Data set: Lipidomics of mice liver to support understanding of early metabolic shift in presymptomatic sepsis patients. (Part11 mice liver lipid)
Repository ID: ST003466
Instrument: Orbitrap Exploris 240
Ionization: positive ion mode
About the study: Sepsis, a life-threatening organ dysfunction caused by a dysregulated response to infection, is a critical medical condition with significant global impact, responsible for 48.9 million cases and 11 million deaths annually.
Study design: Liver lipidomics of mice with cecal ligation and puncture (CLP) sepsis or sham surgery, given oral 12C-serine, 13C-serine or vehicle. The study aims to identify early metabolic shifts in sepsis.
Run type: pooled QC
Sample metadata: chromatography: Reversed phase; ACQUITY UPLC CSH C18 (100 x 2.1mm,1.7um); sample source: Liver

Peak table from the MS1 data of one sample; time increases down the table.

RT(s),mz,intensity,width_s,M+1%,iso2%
651,913.215,3.5e5,12,-,-
652,676.588,3.1e6,10,52,13
652,720.590,1.9e6,12,44,-
652,855.150,6.6e5,11,79,71
652,776.237,3.4e5,8,-,-
652,862.251,3.7e6,9,73,72
652,876.266,9.4e5,10,78,54
652,817.193,7.9e5,11,83,73
652,1132.200,5.1e5,14,-,-
652,660.556,5.0e5,5,-,-
652,629.454,4.3e5,11,37,-
652,938.248,4.1e5,10,-,-
653,1256.003,1.8e6,7,97,44
653,910.217,9.2e5,9,75,74
654,766.536,2.5e6,13,49,-
654,1105.171,1.1e6,15,99,64
654,788.518,7.1e5,11,44,-
654,828.506,6.6e5,11,65,17
654,371.240,5.9e5,14,24,-
654,782.504,4.8e5,11,-,-
654,661.554,4.0e5,8,-,-
654,836.616,4.6e6,11,54,19
654,774.601,4.0e6,11,48,12
654,834.599,1.8e6,10,57,-
654,794.607,7.4e5,9,56,-
654,817.644,3.7e5,11,55,-
654,1488.100,3.4e5,8,100,-
654,940.247,3.4e5,9,-,-
655,1161.232,5.7e5,13,99,65
655,1133.201,5.7e5,12,82,68
655,1108.169,4.3e5,13,-,-
656,1104.171,1.0e6,15,-,-
656,1160.231,3.8e5,15,-,-
657,1086.249,8.1e5,26,-,-
658,752.559,1.0e6,12,58,-
658,850.488,4.6e5,14,53,-
658,771.572,5.4e5,15,-,-
660,878.243,7.1e5,9,82,-
661,776.559,1.4e6,12,53,-
663,839.634,3.6e5,23,-,-
663,1178.189,3.4e5,11,114,-
664,670.188,4.3e6,10,63,47
664,774.253,2.2e6,11,72,54
664,746.606,2.1e6,17,47,-
665,996.236,4.8e5,11,-,-
666,968.206,2.9e6,11,90,86
666,1024.268,3.7e5,10,97,-
668,1087.251,8.4e5,27,-,-
668,1072.234,3.1e6,25,95,89
668,1101.267,2.5e6,25,93,65
668,1089.250,5.4e5,26,64,43
668,997.237,4.7e5,11,-,-
669,801.620,6.9e5,18,-,-
670,1100.266,2.7e6,25,-,-
670,1088.250,7.9e5,26,-,-
670,1065.133,4.8e5,21,94,98
671,800.617,1.5e6,19,-,-
671,806.569,6.6e5,12,52,-
672,824.616,2.8e6,14,54,-
675,1148.307,7.3e5,12,100,-
678,1224.324,7.4e5,13,-,-
678,851.252,6.7e5,55,-,-
680,850.251,7.6e5,60,-,-
680,1222.325,6.5e5,13,110,-
680,1225.324,5.8e5,15,66,-
681,820.193,6.5e5,11,53,22
682,876.267,8.9e5,11,86,66
682,855.149,2.9e6,11,83,73
683,817.193,1.7e6,10,76,66
683,860.236,5.2e5,10,81,-
685,684.557,3.6e5,11,-,-
688,1086.292,4.2e5,7,107,96
689,1058.256,1.3e6,12,95,93
690,797.625,3.4e5,13,30,-
692,700.588,4.6e5,10,52,-
692,658.541,4.4e6,11,46,-
692,663.496,3.1e6,11,42,-
692,679.470,1.9e6,11,55,-
692,686.572,1.3e6,11,52,-
692,796.622,6.9e5,15,-,-
692,1040.294,4.6e5,10,76,-
693,984.237,3.5e6,13,89,83
694,782.569,8.7e5,15,56,20
694,1042.294,4.0e5,13,-,-
696,774.253,1.8e6,19,76,56
696,665.507,5.0e5,16,-,-
699,660.553,8.2e5,15,45,-
699,1105.173,4.6e5,15,92,63
699,1104.174,4.1e5,17,-,-
700,681.482,4.2e5,19,39,-
700,800.616,4.6e6,14,53,15
700,1100.266,1.7e6,18,107,104
701,794.569,8.5e5,12,53,21
701,1148.306,4.4e5,12,102,107
703,1089.248,3.8e5,19,66,-
704,1072.234,2.6e6,16,100,97
704,770.569,2.2e6,12,53,14
704,712.588,9.0e5,12,60,-
704,1050.208,4.6e5,15,-,-
704,1071.220,3.8e5,3,-,-
704,1070.219,3.4e5,7,-,-
704,1048.201,2.7e6,18,-,-
704,690.516,7.7e5,14,29,-
704,1118.223,3.4e5,15,102,-
705,1086.248,5.7e5,19,101,99
706,1049.205,1.2e6,17,-,-
707,705.486,1.3e6,14,46,-
707,1120.222,3.8e5,17,64,-
708,684.557,2.3e6,15,47,-
709,689.512,1.6e6,15,-,-
710,960.361,1.3e6,11,85,75
712,1135.256,9.5e5,13,98,67
712,1190.316,4.5e5,11,98,97
712,1162.287,4.4e5,11,110,105
714,838.632,1.6e6,15,58,18
714,1134.255,8.5e5,13,-,-
714,752.559,1.5e6,13,46,13
716,1132.330,3.6e5,14,92,89
717,1078.269,5.0e5,15,-,-
718,863.635,6.3e5,14,-,-
720,785.653,2.4e6,14,50,-
720,759.637,1.9e6,14,52,15
720,788.269,1.7e6,11,72,61
720,862.632,1.2e6,13,-,-
720,1076.273,5.1e5,11,97,-
720,773.625,3.9e5,16,36,-
722,772.621,7.7e5,15,-,-
722,949.199,5.2e5,11,-,-
722,787.660,4.0e5,14,28,-
723,782.569,1.4e6,14,53,-
723,1011.251,7.0e5,11,-,-
723,1010.250,6.0e5,11,-,-
724,1026.281,1.8e6,12,91,-
724,1040.298,1.4e6,13,97,91
724,1029.282,9.7e5,12,54,28
724,990.192,9.4e5,11,-,-
724,950.201,4.8e5,11,93,69
725,991.186,1.1e6,11,63,34
726,1005.166,2.3e6,12,96,93
726,762.601,2.6e6,14,-,-
726,1028.281,1.5e6,12,-,-
726,989.186,8.6e5,11,-,-
727,908.239,5.1e6,12,89,81
728,763.604,1.2e6,15,-,-
728,936.269,6.6e5,11,89,80
728,1070.219,3.4e5,11,96,-
730,964.301,4.0e5,12,91,-
730,1011.166,3.9e5,15,-,-
730,1100.266,2.2e6,13,105,105
730,1086.249,5.6e5,13,-,-
731,1072.234,1.8e6,13,93,94
732,1087.250,5.4e5,13,97,64
732,1148.309,3.8e5,14,-,-
734,740.265,1.1e6,11,69,53
734,1150.307,4.4e5,14,64,-
735,1134.254,2.2e6,13,107,-
736,610.221,2.2e6,13,61,42
736,1190.316,8.1e5,12,101,101
736,1162.284,7.6e5,11,114,-
741,834.258,1.3e6,15,-,-
742,835.258,1.1e6,16,85,42
744,589.480,4.5e5,11,44,-
745,1010.325,7.6e5,11,-,-
745,1012.325,6.5e5,10,62,40
746,584.525,3.9e5,11,33,-
747,938.285,1.8e6,10,85,87
747,1011.326,8.2e5,11,-,-
747,605.454,3.5e5,9,-,-
748,668.263,4.3e6,10,61,41
748,656.474,7.2e5,11,-,-
748,282.905,4.8e5,129,-,-
749,1050.157,5.8e5,8,-,-
749,445.120,4.3e5,16,-,-
749,676.587,3.6e5,10,46,-
749,919.310,1.1e6,11,-,-
749,915.229,7.9e5,14,-,-
749,1104.262,6.9e5,10,-,-
749,900.295,5.8e5,11,-,-
749,1028.176,5.0e5,6,72,-
750,949.361,4.4e6,12,90,45
750,634.541,2.7e6,11,48,17
750,815.213,1.6e6,11,-,-
750,203.086,8.2e5,10,-,-
750,359.029,7.6e5,12,-,-
750,285.010,5.7e5,11,-,-
750,1087.251,5.7e5,10,76,63
750,893.447,4.5e5,10,-,-
750,758.569,4.3e5,15,70,-
751,811.669,2.6e6,13,56,21
751,639.496,2.3e6,11,45,12
751,816.215,1.5e6,11,66,42
751,268.978,5.9e5,11,-,-
751,1086.247,5.0e5,13,-,-
751,1100.265,1.8e6,11,100,95
751,655.470,1.7e6,10,-,-
751,1072.235,1.5e6,12,105,107
751,355.070,1.2e6,10,-,-
751,810.598,1.1e6,16,-,-
751,933.323,1.1e6,12,-,-
751,662.572,8.5e5,8,50,-
751,918.312,8.1e5,3,-,-
751,1065.134,4.4e5,13,-,-
752,934.345,1.9e6,12,89,83
752,893.206,1.2e6,11,73,42
752,906.314,5.4e5,7,89,69
752,463.131,3.5e5,13,-,-
752,826.631,3.4e5,10,-,-
753,948.361,5.1e6,12,-,-
753,202.078,3.7e6,12,12,-
753,299.062,1.0e6,10,30,19
753,791.625,8.5e5,15,24,-
753,785.654,7.6e5,16,59,-
753,811.602,5.5e5,15,-,-
753,350.892,4.1e5,122,-,-
753,1066.135,4.0e5,13,94,-
753,953.360,3.8e5,12,-,-
753,819.211,3.6e5,13,-,-
753,1027.175,3.5e5,9,-,-
753,356.070,3.3e5,9,-,-
754,916.228,5.1e5,12,-,-
755,914.231,1.1e6,16,-,-
755,1105.265,3.3e5,12,-,-
755,936.271,4.5e5,12,-,-
756,964.301,2.3e6,11,90,86
756,288.922,5.1e5,131,-,-
758,686.572,4.3e5,10,61,-
759,937.270,4.0e5,14,-,-
762,1017.265,1.6e6,11,-,-
762,989.186,1.1e6,11,-,-
762,688.587,4.2e5,17,-,-
762,1043.298,4.3e6,13,-,-
762,1010.252,8.4e5,12,-,-
762,681.485,7.2e5,19,-,-
762,1046.295,4.6e5,12,40,-
763,1028.282,2.4e6,13,63,-
763,991.184,1.6e6,12,-,-
763,990.190,1.4e6,13,-,-
764,660.556,1.5e6,16,49,-
764,818.280,1.4e6,13,-,-
764,1011.252,1.1e6,12,-,-
764,665.511,1.0e6,16,45,-
764,993.188,6.7e5,11,43,-
764,1018.265,5.9e5,11,38,16
764,214.918,3.5e5,151,-,-
764,1016.266,3.3e6,12,-,-
764,1044.297,2.4e6,13,42,-
764,741.195,1.3e6,12,74,67
764,1031.280,3.5e5,15,-,-
764,682.488,3.3e5,16,-,-
765,796.585,8.5e5,13,-,-
766,819.280,1.1e6,13,80,46
767,610.541,9.0e5,13,45,10
767,797.588,4.6e5,13,42,-
772,588.533,3.5e5,11,-,-
774,838.632,1.9e6,18,54,-
774,566.551,6.2e5,12,-,-
774,864.648,3.7e5,20,-,-
774,548.540,3.3e5,12,40,-
780,1010.325,5.1e5,18,-,-
780,1005.166,2.6e6,9,91,96
780,990.184,2.1e6,9,-,-
782,1029.283,1.5e6,10,63,29
782,877.161,5.9e5,9,-,-
782,879.158,4.7e5,9,61,33
782,1026.283,3.0e6,10,96,-
782,989.188,2.1e6,8,-,-
782,1011.326,4.5e5,19,80,-
783,991.187,2.4e6,9,59,31
783,967.211,1.3e6,9,-,-
783,1065.133,5.3e5,8,95,94
783,1050.157,5.3e5,9,-,-
783,686.572,4.7e5,10,53,-
783,1028.180,3.7e5,9,-,-
783,1027.178,3.3e5,7,-,-
784,1049.209,1.2e6,8,35,-
784,878.161,4.8e5,9,-,-
784,891.211,3.4e5,5,-,-
784,1073.235,2.5e6,8,96,61
784,1148.310,4.3e5,7,111,-
784,1042.225,3.6e5,5,104,-
785,908.238,4.3e6,7,85,71
785,1087.250,1.0e6,8,-,-
785,1119.224,9.1e5,7,-,-
785,1089.248,5.8e5,8,62,36
785,701.525,3.9e5,4,-,-
785,1029.179,3.6e5,7,-,-
786,1208.002,2.8e6,5,86,38
786,652.588,2.6e6,5,47,12
786,677.466,8.8e5,5,-,-
786,593.514,7.5e5,5,-,-
786,745.455,5.4e5,5,-,-
786,1114.321,3.7e5,3,-,-
786,813.439,3.5e5,4,-,-
787,1162.286,1.8e6,5,92,96
787,575.503,1.5e6,5,37,-
787,1254.188,1.2e6,6,-,-
787,313.274,1.1e6,5,-,-
787,337.274,9.2e5,5,-,-
787,1176.294,6.7e5,5,96,102
787,1195.313,6.4e5,5,46,-
787,1121.223,5.5e5,6,-,-
787,666.604,5.4e5,5,60,-
787,1222.325,5.2e5,3,-,-
787,1282.217,4.4e5,4,83,97
787,683.483,4.0e5,5,-,-
787,1315.248,3.8e5,4,-,-
787,371.240,3.5e5,6,-,-
787,651.145,3.7e6,4,67,48
787,802.285,3.2e6,3,73,57
787,835.258,2.2e6,5,-,-
787,836.256,1.9e6,4,51,22
787,1255.189,1.6e6,5,103,89
787,1313.248,1.4e6,4,-,-
787,708.511,1.2e6,6,51,-
787,797.181,6.9e5,3,-,-
787,968.312,5.9e5,6,-,-
787,952.262,5.1e5,3,-,-
787,685.204,4.6e5,3,-,-
787,1117.227,4.5e5,5,-,-
787,809.591,4.4e5,3,-,-
787,1225.326,4.0e5,4,75,-
787,1067.792,4.0e5,3,-,-
787,686.204,3.8e5,3,-,-
787,798.589,3.6e5,5,-,-
788,1060.256,1.5e6,6,58,34
788,800.271,1.5e6,3,78,-
788,1310.252,1.3e6,4,106,-
788,795.183,1.2e6,3,-,-
788,722.528,9.7e5,5,-,-
788,870.310,7.8e5,4,-,-
788,1225.248,7.6e5,3,-,-
789,743.546,1.3e6,2,-,-
789,815.636,5.3e6,7,-,-
790,1057.286,3.9e6,5,-,-
790,371.101,3.4e6,5,-,-
790,429.089,3.1e6,4,-,-
790,225.043,3.0e6,5,-,-
790,1086.322,2.3e6,7,-,-
790,415.036,2.1e6,3,-,-
791,308.026,3.7e6,4,-,-
791,268.332,3.1e6,4,-,-
791,1139.248,2.7e6,6,-,-
791,268.581,2.7e6,5,-,-
791,266.999,2.6e6,3,-,-
791,781.576,2.5e6,7,-,-
791,268.830,2.4e6,4,-,-
791,445.120,2.4e6,5,-,-
791,774.567,2.3e6,7,-,-
791,227.448,2.2e6,5,-,-
791,341.018,1.3e6,4,-,-
791,1098.323,4.0e6,5,-,-
791,268.081,3.0e6,5,-,-
791,1190.315,2.9e6,10,-,-
791,344.977,2.2e6,4,-,-
791,281.051,2.1e6,3,-,-
791,1088.326,1.9e6,8,-,-
791,223.064,1.7e6,4,-,-
791,787.078,1.7e6,7,-,-
791,482.405,1.0e6,10,-,-
792,1106.335,3.6e6,6,-,-
792,746.569,3.6e6,5,51,-
792,227.451,1.9e6,5,-,-
792,269.978,1.8e6,4,-,-
793,1026.283,4.7e6,7,72,86
793,624.236,3.4e6,5,-,-
793,1260.034,3.0e6,3,96,-
793,601.519,2.7e6,3,-,-
793,360.363,1.5e6,25,-,-
794,664.587,5.0e6,4,47,-
794,678.603,3.3e6,3,-,-
794,877.305,3.2e6,3,76,-
794,388.394,3.1e6,27,-,-
794,876.303,3.1e6,3,-,-
794,625.237,2.2e6,3,-,-
794,892.300,1.6e6,12,88,76
794,626.235,1.5e6,3,-,-
794,811.096,8.5e5,5,-,-
794,812.722,6.1e5,5,-,-
795,834.257,3.3e6,7,80,81
795,794.459,9.2e5,3,-,-
795,799.669,3.6e6,5,54,-
795,722.528,1.2e6,20,-,-
795,743.549,1.2e6,8,-,-
795,790.456,1.1e6,4,-,-
795,826.983,1.1e6,5,-,-
795,783.202,1.1e6,4,-,-
795,823.481,8.8e5,5,-,-
795,767.898,8.5e5,7,-,-
795,770.566,8.2e5,9,-,-
795,702.214,4.5e5,20,-,-
796,761.559,1.2e6,7,-,-
796,763.117,1.0e6,5,-,-
796,783.574,9.1e5,7,-,-
796,809.093,8.2e5,3,-,-
796,767.066,7.9e5,5,73,-
796,816.224,7.7e5,5,-,-
796,788.955,5.9e5,3,-,-
796,821.479,5.6e5,7,-,-
796,1050.206,5.1e5,3,-,-
797,796.585,4.1e6,4,59,34
